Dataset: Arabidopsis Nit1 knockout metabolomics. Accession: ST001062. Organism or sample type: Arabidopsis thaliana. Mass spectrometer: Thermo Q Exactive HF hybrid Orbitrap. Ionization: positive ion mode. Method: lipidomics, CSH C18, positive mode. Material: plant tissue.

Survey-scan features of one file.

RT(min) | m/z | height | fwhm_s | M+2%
2.83 | 208.170 | 9.2e5 | 2 | -
2.83 | 770.459 | 9.1e5 | 3 | 12
2.83 | 209.154 | 8.6e5 | 2 | -
2.83 | 473.432 | 8.5e5 | 3 | -
2.83 | 430.364 | 5.9e5 | 3 | -
2.83 | 250.178 | 5.0e5 | 3 | -
2.84 | 227.212 | 6.4e5 | 3 | -
2.85 | 131.163 | 6.5e5 | 4 | -
2.85 | 302.145 | 5.5e5 | 30 | -
2.85 | 409.347 | 5.2e5 | 3 | -
2.86 | 567.421 | 1.0e6 | 3 | -
2.88 | 799.462 | 1.4e6 | 2 | -
2.88 | 776.509 | 8.5e5 | 2 | 31
2.88 | 374.327 | 6.8e5 | 3 | -
2.88 | 357.300 | 5.8e5 | 3 | -
2.88 | 583.415 | 4.6e6 | 4 | -
2.88 | 150.354 | 5.1e5 | 3 | -
2.89 | 824.547 | 1.4e6 | 4 | 15
2.89 | 636.424 | 1.1e6 | 4 | 11
2.90 | 815.493 | 7.3e5 | 2 | -
2.91 | 141.001 | 3.1e6 | 5 | -
2.91 | 623.408 | 2.2e6 | 4 | 9
2.92 | 325.221 | 7.1e5 | 31 | -
2.92 | 646.485 | 5.1e5 | 3 | -
2.93 | 583.437 | 4.2e6 | 2 | 7
2.93 | 780.527 | 4.1e6 | 2 | 15
2.93 | 801.478 | 3.6e6 | 4 | 15
2.93 | 796.521 | 2.7e6 | 3 | 14
2.93 | 745.490 | 2.2e6 | 2 | 15
2.93 | 163.133 | 1.5e6 | 28 | -
2.93 | 802.524 | 1.3e6 | 2 | 18
2.93 | 808.558 | 1.1e6 | 2 | -
2.93 | 760.477 | 7.5e5 | 3 | -
2.93 | 715.403 | 5.0e5 | 2 | -
2.95 | 214.080 | 1.1e6 | 29 | -
2.95 | 518.370 | 5.9e5 | 2 | -
2.95 | 716.487 | 5.6e5 | 2 | -
2.95 | 439.358 | 5.2e5 | 2 | -
2.95 | 734.461 | 5.2e5 | 2 | -
2.95 | 743.451 | 4.9e5 | 11 | -
2.96 | 850.522 | 1.3e6 | 3 | 15
2.96 | 131.163 | 7.7e5 | 11 | -
2.97 | 283.264 | 2.5e6 | 3 | -
2.97 | 600.417 | 2.5e6 | 3 | -
2.97 | 795.538 | 9.6e5 | 5 | -
2.97 | 150.354 | 8.4e5 | 2 | -
2.97 | 581.421 | 8.1e5 | 3 | -
2.97 | 328.321 | 6.0e5 | 3 | -
2.97 | 300.290 | 5.4e5 | 2 | -
2.97 | 150.357 | 5.4e5 | 2 | -
2.98 | 270.243 | 4.1e6 | 2 | -
2.98 | 778.511 | 3.8e6 | 4 | -
2.98 | 473.432 | 1.2e6 | 2 | -
2.98 | 181.122 | 9.2e5 | 3 | -
2.98 | 599.433 | 9.0e5 | 3 | -
2.98 | 208.170 | 8.6e5 | 2 | -
2.98 | 193.159 | 8.2e5 | 2 | -
2.98 | 211.170 | 7.9e5 | 2 | -
2.98 | 430.364 | 7.7e5 | 3 | -
2.98 | 209.154 | 7.4e5 | 2 | -
2.98 | 227.212 | 6.9e5 | 2 | -
2.98 | 175.148 | 5.5e5 | 2 | -
2.98 | 806.542 | 5.5e5 | 4 | -
2.98 | 491.353 | 5.2e5 | 2 | -
2.98 | 408.309 | 4.6e6 | 3 | 2
2.98 | 141.001 | 3.1e6 | 3 | -
2.98 | 270.280 | 5.7e5 | 2 | -
2.99 | 761.484 | 7.6e5 | 5 | -
3.00 | 1154.005 | 3.4e6 | 2 | -
3.00 | 466.375 | 6.7e5 | 2 | -
3.00 | 1161.330 | 5.3e5 | 1 | -
3.00 | 711.576 | 5.2e5 | 2 | -
3.00 | 345.300 | 4.1e6 | 2 | -
3.00 | 362.327 | 3.1e6 | 3 | -
3.00 | 970.611 | 1.0e6 | 4 | 16
3.00 | 327.290 | 8.7e5 | 3 | -
3.00 | 611.468 | 7.8e5 | 4 | -
3.00 | 435.270 | 7.3e5 | 3 | -
3.01 | 801.478 | 3.1e6 | 4 | -
3.01 | 975.566 | 2.4e6 | 4 | 19
3.01 | 794.535 | 2.2e6 | 5 | -
3.01 | 792.519 | 1.9e6 | 3 | -
3.01 | 284.295 | 1.4e6 | 2 | -
3.01 | 991.562 | 1.3e6 | 3 | 22
3.01 | 986.606 | 1.1e6 | 3 | 22
3.02 | 829.508 | 1.7e6 | 3 | 15
3.02 | 799.463 | 9.6e5 | 2 | -
3.02 | 544.364 | 5.6e5 | 2 | -
3.02 | 550.359 | 5.5e5 | 7 | -
3.03 | 845.504 | 6.5e5 | 3 | -
3.04 | 808.475 | 4.7e6 | 2 | 11
3.04 | 810.534 | 3.8e6 | 4 | 17
3.04 | 802.482 | 1.5e6 | 4 | -
3.04 | 830.457 | 1.0e6 | 3 | 16
3.04 | 796.520 | 2.3e6 | 4 | 16
3.04 | 973.551 | 1.8e6 | 4 | -
3.04 | 968.596 | 8.6e5 | 3 | -
3.04 | 736.477 | 7.0e5 | 2 | -
3.04 | 715.405 | 5.2e5 | 2 | -
3.05 | 780.527 | 3.8e6 | 2 | 11
